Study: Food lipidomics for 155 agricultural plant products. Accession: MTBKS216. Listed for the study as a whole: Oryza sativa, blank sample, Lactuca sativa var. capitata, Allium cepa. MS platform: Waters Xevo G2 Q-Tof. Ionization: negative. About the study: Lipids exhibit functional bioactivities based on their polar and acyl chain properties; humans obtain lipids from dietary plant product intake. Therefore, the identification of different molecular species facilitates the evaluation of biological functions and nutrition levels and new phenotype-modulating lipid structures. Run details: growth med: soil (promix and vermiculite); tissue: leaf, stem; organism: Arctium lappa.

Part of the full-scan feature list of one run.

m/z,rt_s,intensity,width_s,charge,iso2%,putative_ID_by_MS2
736.492,198,8.4e3,4,1,-,C41H72NO8P [M-H]-
813.482,198,7.0e3,4,1,19,
611.407,200,2.3e3,8,-,-,
824.540,200,1.1e3,3,-,-,
1143.635,200,9.6e2,4,1,-,
825.547,201,9.4e2,5,-,-,
801.483,202,2.0e3,4,1,8,
839.496,202,8.4e4,4,1,20,
621.436,203,1.8e4,6,1,10,
938.461,203,7.8e2,5,1,-,
855.502,204,5.9e3,5,1,-,
463.342,205,5.8e3,3,1,-,
955.559,206,9.7e2,3,1,-,
997.545,207,1.0e3,5,-,-,
827.500,207,7.3e2,3,-,-,
738.506,208,1.9e4,3,1,12,C41H74NO8P [M-H]-
180.840,208,7.4e2,6,-,-,
706.452,209,1.8e3,5,-,-,
178.840,209,1.1e3,6,-,-,
815.495,210,1.7e5,6,1,20,
433.331,210,9.3e3,9,-,-,
999.578,210,8.4e2,5,-,-,
981.575,212,1.4e5,7,1,21,
935.569,212,1.2e4,7,1,22,
1485.952,212,1.1e4,7,1,-,
741.469,214,6.1e4,7,1,-,
841.512,214,2.0e4,8,-,-,
831.503,214,3.3e3,11,-,-,
857.514,216,3.8e3,6,-,-,
743.484,217,6.9e4,10,1,-,C40H72O10P-
822.525,217,9.8e3,7,1,-,PC 36:6; C44H76NO8P [M+HCOO]-
1488.976,217,7.6e3,11,1,-,
734.474,217,5.6e3,5,1,10,
791.493,217,2.4e3,11,-,-,
746.496,217,1.6e3,11,-,-,
887.362,217,9.4e2,5,-,-,
707.462,219,1.9e4,6,1,-,C40H68O8P-
730.542,219,1.2e4,6,-,-,C40H77NO10 [M-H]-
1549.051,219,4.6e3,11,1,-,
769.499,219,1.6e3,9,-,-,
817.510,221,4.7e4,5,-,-,
983.591,221,1.6e4,9,-,-,
1451.947,221,9.2e2,12,-,-,
681.447,223,4.3e3,8,-,-,
834.536,225,8.6e3,10,-,-,
836.519,225,4.0e3,12,1,16,
858.540,225,1.9e3,10,-,-,
819.522,227,5.7e5,6,1,16,
1521.019,227,9.8e3,10,1,-,
773.522,227,9.5e3,6,-,-,
1599.054,227,2.0e3,12,-,-,
859.532,227,1.8e3,8,-,-,
793.515,227,1.2e3,12,-,-,
861.535,227,9.8e2,6,-,-,
745.500,229,3.3e4,8,1,-,PG 34:2; C40H75O10P [M-H]-
736.491,229,1.6e4,6,1,-,PE 36:5; C41H72NO8P [M-H]-
824.542,229,1.3e4,10,1,-,PC 36:5; C44H78NO8P [M+HCOO]-
683.463,229,9.8e3,10,1,11,
843.524,229,4.6e3,12,1,-,
1491.998,229,2.0e3,10,-,-,
810.509,229,8.4e2,12,-,-,
959.591,231,7.4e4,6,1,20,
709.480,231,1.6e4,8,1,-,*OCC(COP(=O)(O)OC)O* with * = 2 chains; 36:4 in total; C40H71O8P [M-H]-
719.486,231,1.4e4,6,1,-,PG 32:1; C38H73O10P [M-H]-
913.588,231,6.7e3,8,-,-,
1455.973,231,9.3e2,6,-,-,
760.555,233,2.7e4,8,-,-,C41H78NO11-
985.606,233,7.7e3,6,-,-,
795.524,233,3.7e3,6,-,-,
1437.045,233,2.6e3,6,-,-,
750.526,233,2.3e3,8,-,-,
721.497,235,1.0e4,12,-,-,PG 32:0; C38H75O10P [M-H]-
723.506,238,1.9e3,6,-,-,
838.539,238,1.9e3,12,-,-,
1489.028,238,1.2e3,12,1,-,
814.551,238,7.4e2,12,-,-,
826.559,239,3.9e4,10,1,14,
712.491,239,1.6e4,8,-,-,PE 34:3; C39H72NO8P [M-H]-
823.547,239,8.8e3,12,-,-,
739.508,239,7.5e3,14,-,-,
1462.020,239,2.8e3,6,-,-,
1516.052,239,1.0e3,17,-,-,
766.539,239,9.5e2,12,-,-,
836.563,239,8.1e2,16,-,-,
776.544,239,8.0e2,11,-,-,
738.507,241,3.9e4,7,1,15,PE 36:4; C41H74NO8P [M-H]-
685.480,241,2.5e4,7,1,-,C38H70O8P-
747.518,241,1.7e4,7,1,14,PG 34:1; C40H77O10P [M-H]-
767.542,241,1.3e3,9,-,-,
915.606,243,1.0e3,9,-,-,
962.610,245,7.2e3,6,1,13,
711.496,245,5.0e3,10,-,-,
713.503,245,1.1e3,4,-,-,
764.518,246,7.0e2,6,-,-,
773.535,248,9.9e2,5,1,-,
816.569,248,8.9e2,9,-,-,
802.560,249,6.8e4,7,1,15,
797.542,249,1.4e4,5,1,14,
1560.120,249,2.5e3,5,1,52,
742.539,249,2.4e3,7,-,-,
1467.046,251,1.2e3,6,1,57,
714.509,252,5.7e4,6,1,11,PE 34:2; C39H74NO8P [M-H]-
823.559,252,1.9e4,6,1,15,
987.626,252,7.1e3,9,1,11,
1493.063,252,3.4e3,7,1,57,
747.517,252,3.3e3,7,1,-,
1472.071,252,1.6e3,8,-,-,
1430.025,252,1.6e3,6,1,-,
840.552,252,9.2e2,9,-,-,
841.561,252,8.4e2,12,-,-,
1498.079,255,8.3e2,9,1,-,
828.576,256,1.5e4,9,1,12,
687.499,256,4.0e3,7,1,-,
813.528,256,1.0e3,8,-,-,
740.522,258,9.1e3,6,1,-,PE 36:3; C41H76NO8P [M-H]-
178.841,258,2.4e3,14,-,-,
180.838,258,8.3e2,9,-,-,
749.535,259,1.2e4,5,1,9,PG 34:0; C40H79O10P [M-H]-
176.843,259,1.7e3,13,-,-,
818.538,259,8.7e2,5,-,-,
180.840,260,8.3e2,9,-,-,
766.536,261,2.3e3,6,1,-,
713.514,261,1.9e3,11,-,-,
768.548,261,8.8e2,11,-,-,
854.563,261,7.0e2,9,-,-,
789.530,262,2.1e3,4,1,39,
786.610,262,1.2e3,3,-,-,
833.614,262,1.2e3,3,-,-,
509.447,264,1.9e4,5,1,-,
799.554,264,9.6e3,4,1,15,
555.451,264,5.3e3,7,-,-,
816.553,264,2.2e3,8,1,-,
990.635,266,1.1e3,7,1,-,
931.481,266,9.7e2,8,1,-,
970.507,266,9.6e2,8,1,29,
989.532,267,1.7e3,10,-,-,
951.506,268,2.8e5,5,1,44,
965.521,268,7.7e3,5,1,43,
716.521,268,2.1e3,8,1,-,
941.477,268,1.4e3,8,1,-,
1001.529,268,8.0e2,9,1,-,
995.532,269,1.0e3,5,-,-,
1095.372,269,7.0e2,7,-,-,
969.510,270,2.6e3,9,-,-,
996.516,270,9.4e2,5,-,-,
1065.486,270,8.0e2,8,-,-,
990.524,271,2.4e3,8,1,-,
943.478,271,1.4e3,8,-,-,
804.571,272,7.5e3,14,1,18,
503.409,272,1.2e3,5,-,-,
1011.527,274,5.4e3,5,1,45,
825.570,274,2.9e3,11,1,27,
1050.542,274,7.6e2,4,-,-,
742.536,276,5.7e3,5,1,18,
847.583,276,7.6e2,7,-,-,
505.424,278,2.9e3,4,1,-,
803.563,278,9.4e2,11,-,-,
830.588,278,9.2e3,10,1,15,PC 36:2; C44H84NO8P [M+HCOO]-
523.461,278,1.2e3,4,1,-,
933.498,279,7.1e2,5,-,-,
768.553,279,4.2e3,7,1,-,
806.579,279,7.0e2,3,-,-,
581.524,280,3.1e3,4,1,-,
367.358,281,9.9e3,5,1,-,
1275.867,282,1.4e3,3,-,-,
934.508,282,7.3e2,8,-,-,
1273.859,283,2.3e3,4,-,-,
990.536,283,2.0e3,7,-,-,
1065.494,283,7.7e2,4,-,-,
687.544,283,7.0e2,5,-,-,
951.508,284,4.8e4,6,1,46,
968.494,284,2.6e3,10,1,-,
991.525,284,1.8e3,4,1,-,
989.534,284,1.5e3,5,-,-,
965.529,284,1.3e3,6,1,-,
943.476,284,1.3e3,4,-,-,
942.486,284,1.2e3,6,-,-,
968.502,285,2.6e3,6,1,42,
994.495,286,8.0e2,7,-,-,
860.643,288,1.6e4,7,1,15,C47H90NO12-
814.637,288,8.2e3,6,1,21,
850.615,288,6.7e3,8,1,46,C46H89ClNO10-
877.632,288,5.1e3,7,1,-,
912.606,288,1.4e3,8,1,-,
900.648,288,1.4e3,4,-,-,
827.584,288,1.4e3,8,-,-,
928.630,288,1.2e3,6,-,-,
886.660,290,3.8e3,5,1,25,
903.648,290,1.5e3,5,-,-,
840.649,290,1.3e3,7,-,-,
841.659,290,1.3e3,4,-,-,
876.626,291,2.0e3,8,-,-,
537.478,292,2.0e4,4,1,7,
679.484,292,8.1e2,7,-,-,
458.440,292,7.3e2,9,-,-,
600.479,293,8.0e2,9,-,-,
450.352,294,1.4e3,6,-,-,
679.474,294,1.1e3,5,-,-,
180.837,294,8.5e2,13,-,-,
450.347,295,1.5e3,7,-,-,
925.489,295,9.7e2,2,1,-,
935.516,296,9.9e3,5,1,43,
381.373,296,1.0e3,5,1,-,
844.652,296,8.2e2,5,-,-,
671.469,297,1.0e3,5,-,-,
695.461,298,1.1e3,3,1,-,
671.463,298,8.5e2,3,1,-,
830.594,298,8.2e2,5,-,-,
599.481,298,9.6e2,6,-,-,
180.840,299,1.3e3,5,-,-,
693.453,299,7.1e2,13,-,-,
531.442,299,7.5e3,5,1,-,
461.398,300,2.3e3,3,1,-,
594.433,300,7.9e2,4,1,-,
969.528,300,8.1e2,2,-,-,
866.633,301,1.9e3,5,1,-,
864.632,302,3.5e3,5,-,-,
829.661,302,1.3e3,3,1,-,
109.041,302,7.3e2,7,-,-,
874.660,302,4.6e3,4,1,20,
891.651,302,2.5e3,4,1,17,
926.627,302,1.0e3,4,1,-,
695.458,302,9.5e2,2,-,-,
533.435,302,9.4e2,3,-,-,
559.477,302,8.9e2,3,-,-,
559.469,302,8.3e2,2,-,-,
865.637,302,2.4e3,4,-,-,
178.842,302,2.0e3,36,-,-,
828.656,302,1.9e3,4,-,-,
543.463,303,1.6e3,5,1,-,
955.520,303,1.0e3,4,-,-,
671.462,303,8.1e2,6,-,-,
832.608,303,7.5e2,5,-,-,
970.527,303,1.3e3,4,-,-,
926.614,304,1.1e3,5,-,-,
770.569,304,5.1e3,6,1,16,
953.526,304,2.7e3,4,1,44,
503.410,304,1.3e3,5,1,-,
970.522,305,1.8e3,5,1,-,
969.522,306,2.0e3,6,-,-,
693.448,306,7.7e2,5,1,-,
844.648,307,1.2e3,4,1,-,
834.620,307,1.2e3,4,1,-,
861.637,307,9.5e2,3,-,-,
533.457,307,5.4e3,4,-,-,
802.552,307,8.9e2,3,-,-,
695.468,307,1.0e3,6,-,-,
671.470,307,8.2e2,4,-,-,
596.453,308,1.2e3,4,-,-,
626.543,308,8.1e2,2,-,-,
858.616,308,7.7e2,2,-,-,
609.557,308,2.6e3,3,1,13,
883.538,309,1.8e3,2,-,-,
180.839,309,1.2e3,3,-,-,
688.564,310,4.0e3,4,-,-,
715.583,310,3.2e3,4,1,-,
690.562,310,2.0e3,2,-,-,
652.588,310,2.0e3,5,1,-,
395.390,310,9.9e3,6,1,5,
698.594,310,4.0e3,7,1,-,
1545.114,310,9.5e2,6,1,-,
957.517,310,7.8e2,12,-,-,
1287.921,312,1.4e4,5,1,66,
954.528,312,4.5e3,11,1,30,
927.504,312,2.4e3,8,1,76,
937.531,314,4.3e5,7,1,42,
951.546,314,1.1e4,6,1,45,
989.493,314,2.4e3,8,1,54,
1081.404,315,8.2e2,8,-,-,
987.548,316,1.1e3,8,1,-,
888.673,317,4.6e3,7,1,12,
842.666,317,1.9e3,7,1,19,
905.672,318,9.3e2,6,1,-,
1052.515,318,7.7e2,11,-,-,
1005.531,318,7.4e2,8,-,-,
975.554,319,1.9e3,12,-,-,
976.555,319,1.9e3,12,1,-,
176.843,319,1.6e3,11,-,-,
880.641,320,8.3e2,7,-,-,
611.514,321,2.1e3,4,1,-,
879.638,321,8.6e2,7,-,-,
997.554,322,7.3e3,5,1,48,
565.510,322,5.0e3,5,1,-,
690.579,322,1.6e3,4,1,-,
717.605,322,1.0e3,5,-,-,
519.441,323,1.6e3,7,-,-,
872.681,324,1.6e3,4,1,-,
520.439,324,9.8e2,1,-,-,
180.837,324,9.6e2,5,-,-,
654.606,324,7.0e2,4,1,-,
700.596,324,1.5e3,3,-,-,
695.463,324,7.6e2,10,1,-,
535.474,325,1.7e3,6,1,15,
673.577,325,9.0e2,3,-,-,
730.607,325,1.0e3,2,-,-,
862.651,325,9.2e2,4,-,-,
682.598,325,4.6e3,4,1,-,
699.588,325,1.7e3,3,-,-,
672.567,325,1.5e3,5,-,-,
702.581,326,2.1e3,4,1,-,
486.468,326,1.7e3,5,-,-,
712.609,326,2.2e3,4,-,-,
666.601,326,1.2e3,5,-,-,
674.570,326,7.4e2,5,-,-,
729.595,326,1.6e3,5,-,-,
766.623,326,8.9e2,5,1,-,
109.040,326,6.9e2,5,-,-,
974.721,326,1.0e3,5,-,-,
811.619,327,2.0e3,4,1,-,
704.581,327,8.3e2,4,-,-,
708.608,327,1.1e3,4,-,-,
180.841,327,1.1e3,21,-,-,
713.614,327,1.0e3,4,-,-,
765.616,327,2.3e3,4,-,-,
671.466,327,9.3e2,13,-,-,
802.582,328,8.0e2,3,-,-,
1000.737,328,1.8e3,5,-,-,
902.700,329,1.4e3,5,-,-,
892.667,329,8.1e2,4,1,-,
559.472,330,9.1e3,5,1,-,C36H63O4-
489.431,331,2.9e3,5,1,-,
798.600,332,5.0e3,7,1,-,
176.844,332,1.4e3,23,-,-,
975.556,332,1.3e3,7,-,-,
951.542,332,1.3e3,6,-,-,
1006.532,332,8.3e2,7,1,-,
937.531,333,6.3e4,6,1,45,
954.526,333,2.9e3,10,1,37,
952.552,333,1.4e3,6,-,-,
990.499,333,9.1e2,6,-,-,
954.520,334,2.5e3,7,1,43,
976.552,334,1.9e3,7,1,62,
979.535,334,7.2e2,5,-,-,
927.503,335,1.4e3,7,-,-,
928.502,335,1.3e3,7,1,37,
989.509,335,1.2e3,8,-,-,
180.839,335,8.4e2,4,-,-,
531.442,335,1.4e3,6,-,-,
532.441,335,8.2e2,3,-,-,
987.564,335,7.2e2,6,-,-,
684.611,337,1.5e3,5,-,-,
561.487,338,5.0e3,4,1,-,
477.431,338,2.1e3,21,1,14,
881.650,339,7.5e3,5,1,21,
871.622,339,1.7e3,6,-,-,
680.618,340,7.8e3,5,1,11,C42H83NO5 [M-H]-
764.651,340,1.3e3,5,-,-,
696.616,340,1.2e3,6,1,-,
840.602,340,8.4e2,6,-,-,
726.624,341,1.2e4,5,1,11,C43H84NO7-
716.596,341,7.1e3,6,1,42,C42H83NO5 [M+Cl]-
743.616,341,5.3e3,6,1,21,
778.589,341,1.8e3,5,-,-,
766.634,341,7.6e2,6,-,-,
559.472,342,1.7e3,5,-,-,
797.610,343,1.5e3,4,-,-,
976.733,343,1.1e3,7,1,-,
916.709,344,3.1e3,6,1,15,
906.680,344,2.9e3,5,1,43,
824.617,344,2.0e3,6,1,-,
933.697,344,1.3e3,5,1,-,
870.694,345,2.1e3,4,1,-,
423.420,346,1.3e4,5,1,6,
671.464,346,1.3e3,7,1,-,
968.665,346,9.4e2,7,-,-,
695.468,347,8.2e2,4,-,-,
812.618,347,2.5e3,5,1,-,
797.601,348,9.4e2,3,-,-,
886.654,348,7.6e2,13,-,-,
869.649,349,1.9e3,5,1,-,
495.484,349,8.4e2,2,-,-,
871.634,349,8.3e2,2,-,-,
881.650,350,1.5e3,3,-,-,
109.039,350,7.8e2,3,-,-,
1079.739,350,2.1e3,4,1,-,
870.636,350,1.1e3,3,-,-,
719.618,351,1.2e3,4,-,-,
780.601,351,8.9e2,4,-,-,
745.628,351,2.0e3,3,1,-,
640.551,351,1.7e3,6,-,-,
695.465,351,1.1e3,19,-,-,
881.642,351,8.1e2,2,-,-,
718.612,352,2.1e3,4,-,-,
682.643,352,1.1e3,3,-,-,
593.541,352,6.2e3,5,1,9,
728.637,352,2.8e3,5,1,-,
857.651,352,1.8e3,5,-,-,
682.636,353,1.3e3,3,-,-,
720.606,353,9.6e2,5,1,-,
639.546,353,3.4e3,4,-,-,
564.507,353,2.8e3,5,-,-,
176.843,353,9.8e2,6,-,-,
180.841,353,7.2e2,5,-,-,
656.540,353,7.0e2,2,-,-,
519.513,353,1.5e3,6,1,-,
858.653,353,1.1e3,4,-,-,
563.504,354,5.5e3,5,-,-,
730.620,354,7.8e2,2,-,-,
781.605,354,8.5e2,4,-,-,
700.603,354,2.0e3,4,1,41,
